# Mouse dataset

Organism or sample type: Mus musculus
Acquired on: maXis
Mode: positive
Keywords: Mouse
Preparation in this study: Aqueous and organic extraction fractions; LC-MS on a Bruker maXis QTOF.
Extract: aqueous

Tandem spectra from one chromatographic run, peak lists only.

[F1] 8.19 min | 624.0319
622.0286 100
540.0054 15
477.9893 5
558.0167 5
624.0356 4
475.9926 4
455.9857 3
393.9686 3
413.9756 2
541.0057 2
331.9525 2

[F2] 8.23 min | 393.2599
393.2579 100
307.9876 13
331.9552 12
184.0710 10
274.0011 10
125.0193 9
205.9401 9
311.1864 9
288.9756 8
349.1139 8
256.9306 8
302.8019 8
149.0244 8
248.9544 8

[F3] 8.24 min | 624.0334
622.0294 100
540.0056 14
477.9904 5
558.0159 4
393.9697 3
475.9915 3
624.0325 3
413.9758 2
455.9861 2

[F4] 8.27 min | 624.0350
622.0286 100
540.0049 14
558.0178 5
477.9885 5
475.9927 4
393.9691 3
624.0333 3
541.0061 3
331.9521 3
455.9881 3
415.9734 2
413.9754 2

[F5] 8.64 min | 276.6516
184.0739 100
136.9325 66
162.9456 50
210.9701 45
192.9539 43
112.9904 28
104.1082 27
146.9665 26
190.9216 26
118.9211 25
149.0123 23
237.9906 23
194.9864 22
213.9538 20

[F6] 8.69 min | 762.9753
104.1065 100
459.2458 57
184.0727 56
518.3167 53
515.3115 31
478.3235 24
496.3343 22
519.3253 22
105.1075 20
460.2486 18
762.9791 16
240.1031 15
515.8148 13
485.7829 13

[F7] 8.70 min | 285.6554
184.0721 100
136.9301 78
112.9907 44
104.1069 42
118.9208 31
192.9552 30
210.9669 24
162.9441 21
180.9569 19
154.9414 19
124.9993 19
228.9772 14
226.0181 13
172.9496 13

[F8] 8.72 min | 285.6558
184.0715 100
136.9303 57
118.9209 37
162.9449 36
104.1089 30
131.0008 25
192.9573 22
112.9895 21
154.9403 19
210.9669 19
226.0102 17
180.9535 17
198.9701 16
124.9989 15

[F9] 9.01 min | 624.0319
622.0281 100
540.0057 13
477.9876 6
558.0144 4
475.9918 3
393.9700 3
624.0336 3
413.9726 3
455.9877 2
541.0071 2

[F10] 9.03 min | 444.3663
444.3651 100
144.0991 27
145.0459 16
283.1891 12
368.2829 12
241.9701 12
149.0275 11
365.6789 11
156.9729 11
289.0568 11
137.0403 10
120.9714 10
320.0307 10
321.2067 10

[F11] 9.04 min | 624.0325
622.0287 100
540.0057 12
477.9887 5
558.0159 4
393.9685 3
475.9913 3
455.9872 3
624.0326 3
541.0042 2

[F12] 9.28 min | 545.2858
341.3043 100
146.9812 46
461.2646 44
487.2773 32
477.2245 27
184.0722 18
342.3063 17
495.2397 17
459.2138 15
534.2476 15
478.2295 12
308.9406 11
195.0026 10
104.1082 9

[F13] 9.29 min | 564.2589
477.2247 100
459.2196 57
495.2399 55
534.2455 51
136.9285 32
468.2173 30
459.7268 30
174.9444 26
478.2250 26
210.9664 26
496.2440 24
477.7325 22
192.9519 20
344.0887 19

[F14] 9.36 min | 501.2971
461.2619 100
341.3047 69
477.2275 39
290.9344 25
308.9449 19
136.9304 18
459.2186 16
495.2390 16
478.2296 15
192.9571 12
443.2520 12
364.9664 11
195.0021 10
462.2690 9

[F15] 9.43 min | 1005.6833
524.3688 100
525.3716 29
184.0722 26
482.3202 12
104.1072 10
341.3017 8
506.3629 6
526.3792 6
342.3038 3
185.0746 3
546.3595 2
258.1047 2

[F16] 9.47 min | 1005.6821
524.3695 100
525.3723 28
184.0732 23
104.1068 12
482.3190 11
341.3022 9
526.3742 6
483.3199 5
421.2602 3
342.2989 3
506.3582 3
464.3066 3
547.3608 3
546.3486 3

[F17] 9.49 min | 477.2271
339.2866 100
341.3096 77
477.2301 72
228.9795 57
154.9446 55
434.2580 52
230.0499 50
174.8783 47
124.9948 41
265.1234 41
330.2025 40
295.0872 37
357.1359 37
354.2007 36

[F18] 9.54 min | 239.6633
204.1199 100
218.1327 83
143.0709 75
151.0913 63
196.1051 58
182.0915 47
181.0864 40
167.0724 39
135.0581 34
129.0567 30
189.0983 29
168.0764 26
117.9543 25
137.0735 24

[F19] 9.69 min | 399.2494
399.2492 100
115.9613 18
319.2037 18
117.9564 17
337.2145 14
337.1920 14
177.9762 13
161.1304 11
131.9586 11
165.0122 11
313.1147 11
229.0304 11
158.9887 10
123.1149 10

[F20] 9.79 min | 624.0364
622.0286 100
540.0054 13
477.9871 5
393.9711 3
624.0324 3
455.9841 3
558.0158 3
541.0062 2
415.9723 2
475.9921 2

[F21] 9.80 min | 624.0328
622.0287 100
540.0052 10
477.9881 5
558.0165 5
475.9926 4
393.9687 3
413.9773 2

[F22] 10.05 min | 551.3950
374.2566 100
243.1414 57
197.1178 54
337.2037 51
319.1927 46
131.0014 43
374.7579 42
206.1234 29
112.0263 23
263.2354 21
149.0111 15
338.2091 14
375.2602 11
223.0491 11

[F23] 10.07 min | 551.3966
374.2574 100
131.0011 64
197.1180 55
337.2027 53
374.7585 49
319.1932 47
243.1422 41
112.0277 30
206.1245 27
149.0110 19
263.2367 18
338.2068 15
375.2623 14
223.0478 14

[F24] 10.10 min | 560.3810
335.1651 100
386.2522 31
263.2358 30
411.2028 30
209.1167 20
337.2716 19
243.0166 18
184.0748 17
336.1762 17
215.0192 16
131.0011 15
133.0993 15
195.0700 15
413.2040 14

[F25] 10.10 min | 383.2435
335.1639 100
131.0014 92
319.1933 50
187.0055 49
343.1951 46
215.0193 42
172.0042 41
213.0349 40
209.1176 39
337.2044 38
208.9929 35
333.1505 33
361.2037 31
241.0279 31

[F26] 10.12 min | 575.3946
221.1185 100
398.2545 59
398.7582 41
131.0008 35
367.1910 30
337.2040 27
399.2686 19
222.1196 17
319.1922 15
374.2533 14
149.0128 12
374.7596 12
478.3332 11
184.0993 11

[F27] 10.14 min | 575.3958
221.1184 100
398.2577 58
367.1906 57
131.0018 39
197.1176 35
398.7547 31
337.2075 25
399.2571 15
149.0131 15
222.1186 13
212.1122 12
184.1016 12
515.2978 12
175.0943 12

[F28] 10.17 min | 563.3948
209.1167 100
386.2549 58
386.7609 44
131.0007 34
337.2021 32
319.1924 30
343.1936 29
149.0120 24
184.0707 20
181.1069 18
197.1155 16
337.2709 15
259.0261 15
335.1652 14

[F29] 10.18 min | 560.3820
335.1648 100
209.1181 96
386.2559 81
343.1928 67
263.2357 58
197.1191 53
386.7586 45
131.0008 45
337.2047 42
374.2575 39
245.2260 36
243.0155 35
337.2702 34
109.0999 29

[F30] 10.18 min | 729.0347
374.2573 100
374.7592 53
377.2656 43
197.1175 16
375.2595 14
243.1413 10
337.2038 8
319.1935 7
206.1241 6
378.2687 6
131.0010 4
393.2303 3
337.2733 3
263.2361 3

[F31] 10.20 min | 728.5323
374.2570 100
374.7590 43
377.2644 33
197.1181 12
375.2582 11
243.1412 8
337.2044 8
319.1931 6
206.1236 5
131.0010 4
378.2699 3
375.7595 3
337.2711 3
338.2090 3

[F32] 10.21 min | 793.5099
337.2040 100
319.1927 77
393.2304 74
439.2337 32
338.2078 22
320.1965 22
394.2338 14
440.2380 13
355.2139 10
155.0088 7
184.0728 7
437.7791 6
337.2737 6
395.2313 5

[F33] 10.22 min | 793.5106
337.2040 100
319.1941 76
393.2288 70
439.2331 30
338.2061 27
394.2344 25
320.1964 14
440.2405 12
355.2115 9
377.2680 6
356.2144 5
184.0730 5
437.7701 5
506.3552 5

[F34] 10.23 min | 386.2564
343.1918 100
209.1180 72
131.0004 66
319.1916 53
337.2032 37
172.0966 34
338.2089 27
181.1084 20
163.0913 20
91.0545 19
145.0996 19
320.1945 19
167.0134 19
112.9888 18

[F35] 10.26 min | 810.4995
456.2254 100
337.2031 88
184.0723 69
319.1942 61
393.2302 56
457.2292 24
338.2089 20
320.2012 18
394.2296 14
146.9803 11
343.1912 9
185.0740 8
417.2284 7
355.2174 7

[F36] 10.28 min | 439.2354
337.2024 100
319.1921 71
338.2083 21
320.1975 18
355.2102 8
131.0014 7
335.1676 6
375.2243 6
321.1946 5
339.2090 5
172.0969 5
307.1986 4
421.2059 4
313.1467 4

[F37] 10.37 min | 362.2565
317.1761 100
337.2005 46
131.0016 44
335.1884 44
319.1912 36
318.1777 29
336.1996 22
263.2390 20
313.2028 19
149.0096 18
338.2086 17
320.2014 17
112.0274 16
197.1140 14

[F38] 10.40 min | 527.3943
341.3032 100
130.9998 42
362.2549 37
112.0282 33
319.1929 32
197.1183 29
155.0089 29
231.1411 27
342.3075 26
337.2052 24
184.0679 18
374.7553 16
354.3005 15
221.1196 15

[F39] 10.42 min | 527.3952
341.3028 100
362.7601 54
362.2562 53
223.0490 40
131.0018 39
231.1405 37
342.3053 32
206.1234 26
112.0264 25
149.0077 24
184.0714 19
337.2029 19
319.1940 18
197.1192 18

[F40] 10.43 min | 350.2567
313.2026 100
295.1948 78
331.2142 62
131.0007 60
149.0130 56
223.0460 43
319.1958 25
337.2075 22
231.1424 21
314.2116 18
332.2237 16
319.3370 15
267.1592 14
134.9924 14

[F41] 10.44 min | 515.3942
231.1416 100
350.2567 87
350.7571 85
112.0280 74
387.2387 71
223.0480 68
131.0004 66
295.1939 61
313.1996 49
351.2672 32
314.2062 29
331.2133 29
149.0119 29
388.2392 27

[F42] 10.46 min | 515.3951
350.2560 100
350.7561 64
223.0472 55
231.1407 46
313.2037 42
112.0267 41
387.2415 39
295.1948 32
331.2139 25
131.0016 24
388.2406 16
240.1475 13
351.2599 13
205.0421 11

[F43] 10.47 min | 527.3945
341.3047 100
197.1165 56
362.2543 56
223.0477 53
342.3038 53
362.7568 53
155.0081 46
387.2388 46
131.0013 44
231.1409 36
319.1933 34
313.2032 33
337.2028 32
295.1891 30

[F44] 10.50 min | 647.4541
317.1776 100
335.1862 88
318.1792 47
336.1915 18
184.0707 16
337.1971 15
319.1868 14
295.1839 11
302.1649 10
275.1222 10
240.1098 9
316.0802 9
201.2036 9
332.2234 9

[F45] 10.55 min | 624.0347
622.0287 100
540.0057 11
477.9897 5
558.0139 5
393.9683 3
475.9922 3
331.9520 2
415.9733 2
289.9430 2
455.9868 2
413.9758 2
624.0343 2

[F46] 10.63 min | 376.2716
339.2195 100
131.0018 78
321.2095 69
112.0277 67
223.0489 48
244.1516 32
340.2212 31
357.2283 28
149.0103 21
322.2119 14
207.1264 11
103.0210 10
319.1888 10
245.1560 9

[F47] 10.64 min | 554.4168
244.1494 100
376.2722 86
112.0276 67
376.7732 42
321.2080 38
223.0481 33
339.2193 31
375.2640 16
131.0010 14
375.7657 14
197.1192 13
377.2734 12
265.2513 11
243.1411 11

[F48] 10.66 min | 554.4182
244.1497 100
112.0275 81
376.2721 68
339.2181 45
376.7756 39
223.0490 39
321.2076 29
375.2642 22
131.0010 20
377.2753 15
245.1545 15
121.1007 13
149.0113 12
375.7628 12

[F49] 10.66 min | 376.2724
339.2190 100
131.0010 81
321.2092 81
112.0271 73
223.0477 72
357.2293 29
244.1477 28
322.2159 28
340.2224 25
224.0531 13
149.0107 12
337.2041 11
135.1148 10
103.0216 10

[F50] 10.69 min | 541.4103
223.0481 100
244.1478 97
539.3539 93
363.2676 74
231.1399 59
112.0286 54
376.2761 53
339.2155 44
121.0313 41
363.7631 36
364.2661 33
341.2221 31
295.1857 29
507.3718 27

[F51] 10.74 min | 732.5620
379.2811 100
376.2724 77
376.7743 40
244.1491 18
377.2723 13
380.2827 10
375.2638 9
339.2199 6
184.0720 5
378.2693 4
375.7653 4
321.2090 3
207.1305 3
377.7749 3

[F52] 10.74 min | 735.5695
379.2816 100
376.2720 30
380.2843 19
376.7737 18
377.2716 9
244.1497 5
184.0722 4
381.2868 3
339.2193 2
378.2686 2

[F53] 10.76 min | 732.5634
379.2815 100
376.2726 78
376.7733 31
244.1501 14
377.2703 13
380.2843 13
375.2647 11
184.0721 6
375.7659 5
339.2187 5
378.2686 4
321.2083 4
377.7754 3
207.1319 3

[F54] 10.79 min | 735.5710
379.2811 100
380.2838 23
376.2722 16
377.2672 11
376.7730 9
184.0731 6
381.2858 4
378.2686 3
244.1491 3

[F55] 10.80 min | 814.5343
184.0725 100
458.2371 17
367.1910 15
395.2421 10
812.6127 7
629.5445 7
185.0740 6
630.5356 6
627.5292 6
339.2164 5
456.2239 5
459.7781 4
125.0007 4
265.2511 4

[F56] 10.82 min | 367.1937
367.1941 100
119.0166 12
145.1010 12
131.0826 11
277.1054 9
133.0264 9
191.0387 9
107.0153 8
151.0077 8
131.0180 8
105.0037 8
179.0367 7
237.0804 7
133.1021 7

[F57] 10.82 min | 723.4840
367.1921 100
368.1947 29
184.0719 13
379.2772 11
376.2672 10
368.2832 8
367.2767 7
236.1633 6
371.1927 5
369.1904 5
373.2099 4
363.2661 3
370.7737 3
374.2153 3

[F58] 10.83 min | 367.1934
367.1934 100
179.0348 13
231.0620 11
209.0458 10
131.0846 9
191.0403 9
105.0046 8
159.1134 8
150.9997 8
121.1019 8
147.1171 8
204.0452 8
117.0706 8
238.0789 8

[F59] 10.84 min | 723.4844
367.1931 100
368.1953 45
184.0726 26
379.2788 20
373.2088 8
380.2892 8
185.0739 5
368.2855 4
369.1954 4
413.2398 4
370.2602 4
392.2757 4
385.2048 4
397.2711 4

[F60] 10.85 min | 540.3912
376.2705 100
244.1498 75
376.7730 50
131.0007 47
321.2080 45
112.0275 39
339.2187 37
397.3640 31
340.2207 22
357.2260 18
319.1939 18
265.2514 18
207.1254 17
337.2072 16

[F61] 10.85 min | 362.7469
337.2039 100
339.2208 66
319.1913 63
321.2100 29
131.0005 21
95.0820 18
179.0009 17
303.2151 17
317.1793 16
223.0207 16
159.1187 16
320.1974 16
110.9728 15
91.0550 15

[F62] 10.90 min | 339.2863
319.1922 100
337.2036 98
184.9846 24
170.9948 24
201.0187 21
339.2859 20
191.0087 16
320.1934 15
151.0037 14
154.9968 14
189.0043 14
185.0112 13
200.9993 13
139.0074 13

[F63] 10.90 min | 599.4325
337.2042 100
319.1933 72
338.2063 20
320.1955 16
355.2139 11
543.3396 11
303.2133 3
339.2114 3
321.2016 3
146.9802 2
104.1061 2
597.4116 2

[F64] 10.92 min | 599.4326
337.2034 100
319.1930 84
338.2061 22
320.1968 20
355.2141 13
543.3401 12
339.2113 5
321.2247 4
341.3045 3
397.3611 2
544.3518 2
356.2171 2
303.2183 2

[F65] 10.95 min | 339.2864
337.2038 100
319.1922 90
320.1983 26
170.9928 23
339.2871 15
201.0004 12
130.9957 11
185.0073 11
172.9876 10
184.9841 10
154.9970 10
167.0199 10
199.0010 9
176.9836 9

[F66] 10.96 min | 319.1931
319.1941 100
110.9733 15
137.1009 13
119.0840 13
97.0647 11
161.1305 10
121.1050 10
179.1387 10
239.0918 9
181.0590 9
97.1008 9
109.1001 8
111.1117 7
146.9930 7

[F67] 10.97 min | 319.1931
319.1934 100
95.0852 11
109.0997 10
153.0218 8
175.1420 8
317.1712 8
110.9747 8
284.1278 8
179.0748 8
165.1071 7
245.2300 7
128.9833 7
190.0444 7
263.2346 6

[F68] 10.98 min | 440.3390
337.2030 100
319.1938 64
320.1931 23
338.2061 16
339.2268 11
147.1161 8
341.1899 8
109.1002 7
263.2417 6
159.1245 6
161.1268 6
321.2102 6
341.3017 6
355.2165 6

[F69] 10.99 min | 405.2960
319.1926 100
337.2030 85
338.2089 52
320.1959 24
403.2860 23
355.2156 16
321.2038 13
184.0723 12
339.2163 10
331.3806 10
405.3008 9
153.0184 9
207.1100 7
99.0017 7

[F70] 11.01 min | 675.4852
337.2044 100
319.1912 59
339.2196 36
395.2545 28
321.2090 26
322.2022 22
478.3209 20
675.4849 17
313.2688 17
355.2168 16
320.1884 15
184.0724 15
673.4594 12
368.1916 12

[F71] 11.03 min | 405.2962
337.2043 100
319.1907 73
320.1994 34
338.2059 20
184.0734 15
367.1993 13
355.2110 11
405.2957 7
110.9817 7
121.0700 7
240.0731 7
251.1545 6
181.0189 6
205.1157 6

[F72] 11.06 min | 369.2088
369.2094 100
311.2904 21
339.2034 18
319.1945 17
323.1792 16
123.1196 16
221.0854 15
329.0046 14
321.1906 13
169.0223 13
95.0886 12
133.0004 11
107.0853 11
291.8689 11

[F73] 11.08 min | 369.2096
369.2075 100
367.1938 34
110.9752 28
339.2082 21
291.1281 20
207.0684 16
337.2056 16
179.1814 15
231.0261 14
194.1166 13
261.1976 13
149.1314 13
162.9508 13
297.8700 13

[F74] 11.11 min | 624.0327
622.0282 100
540.0050 11
477.9854 6
558.0125 3
624.0289 3
455.9845 3
475.9922 3
393.9717 2
343.1928 2
415.9688 2

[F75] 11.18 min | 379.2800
313.2042 100
331.2134 82
295.1909 75
184.0741 21
265.2627 16
314.2073 16
377.2658 15
379.2769 14
264.0454 12
333.2474 12
188.0068 12
200.0339 12
296.1948 11
280.0963 11

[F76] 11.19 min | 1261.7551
366.1394 100
204.0856 46
186.0754 29
367.1416 19
205.0896 7
572.5253 7
138.0535 5
144.0646 4
368.1470 4
168.0648 3
554.5060 3
126.0550 3
187.0802 3

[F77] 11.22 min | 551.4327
313.2018 100
331.2150 76
295.1924 55
257.2473 25
314.2064 23
478.3282 18
411.3807 17
506.3580 17
296.1986 17
98.9858 15
315.2055 12
121.0962 11
376.3900 10
549.3884 10

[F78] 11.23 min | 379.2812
295.1942 100
313.2040 89
331.2161 60
379.2818 38
332.2155 25
314.2090 25
297.2214 13
313.3370 12
296.1920 12
377.2624 11
337.2119 11
264.2636 10
331.2622 10
184.0681 9

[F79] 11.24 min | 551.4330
313.2030 100
295.1923 64
331.2150 42
257.2457 27
506.3511 15
296.1987 13
303.7329 13
343.1871 12
337.2000 10
314.1992 9
376.3775 9
285.1923 8
244.1421 8
411.3824 8

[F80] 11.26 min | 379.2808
295.1909 100
313.2046 80
331.2145 68
379.2810 31
332.2099 16
296.1953 14
337.1698 12
184.0730 12
333.2588 12
377.2662 9
349.2298 8
264.2641 8
203.1282 8
221.1362 7

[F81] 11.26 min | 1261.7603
366.1389 100
204.0858 54
186.0759 30
367.1416 18
572.5195 7
138.0551 6
144.0644 5
205.0881 5
554.5129 5
168.0640 4
368.1425 4
187.0772 4
573.5227 4
222.0982 3

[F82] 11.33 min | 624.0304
622.0280 100
540.0048 13
477.9882 7
558.0151 4
475.9911 4
455.9847 3
415.9700 3
393.9704 3
624.0366 3
413.9776 2
541.0073 2

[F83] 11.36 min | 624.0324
622.0285 100
540.0039 12
477.9889 5
558.0156 5
415.9683 4
475.9948 3
393.9685 3
455.9846 3
624.0349 2

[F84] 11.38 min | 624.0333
622.0292 100
540.0046 14
477.9870 6
558.0148 4
393.9702 3
624.0348 3
475.9917 3
541.0093 3

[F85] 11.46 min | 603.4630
339.2193 100
321.2084 70
357.2300 23
340.2236 23
322.2119 18
337.2031 13
319.1935 8
358.2359 5
341.2227 4
338.2104 3
355.2079 3
343.2182 2

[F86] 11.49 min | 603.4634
339.2190 100
321.2095 85
357.2295 36
340.2220 35
322.2096 20
337.2058 7
341.2325 6
319.1900 6
338.2086 5
323.2143 4
358.2356 4
341.2954 3
342.3051 3
343.1955 2

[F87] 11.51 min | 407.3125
339.2202 100
321.2084 68
357.2326 22
340.2223 14
322.2097 12
407.3074 10
358.2394 9
360.3206 8
343.2021 6
265.1349 5
323.2202 5
184.0746 5
341.2276 5
319.1926 4

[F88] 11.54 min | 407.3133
339.2195 100
321.2079 63
340.2234 23
407.3128 17
322.2114 17
357.2300 15
320.1979 8
184.0731 7
110.9964 6
371.2234 6
262.2536 5
360.3197 5
341.2151 5
290.1334 5

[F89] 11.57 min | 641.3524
641.3525 100
321.2097 68
339.2186 60
459.7853 41
204.0882 40
558.2784 38
264.2704 35
449.7781 33
279.0430 32
396.2491 28
186.0722 27
560.3222 26
144.0661 25
261.0277 25

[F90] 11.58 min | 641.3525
186.0747 100
641.3506 85
264.2650 77
303.0393 45
339.2194 44
261.0291 43
321.2066 41
144.0629 38
357.2291 38
204.0839 33
458.7849 33
354.2296 31
138.0559 30
266.2817 27

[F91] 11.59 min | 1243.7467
366.1385 100
204.0862 56
186.0752 38
367.1423 19
536.5031 11
138.0543 9
205.0864 7
518.4861 6
264.2666 6
144.0646 5
168.0656 4
126.0547 4
222.0936 3
537.5070 3
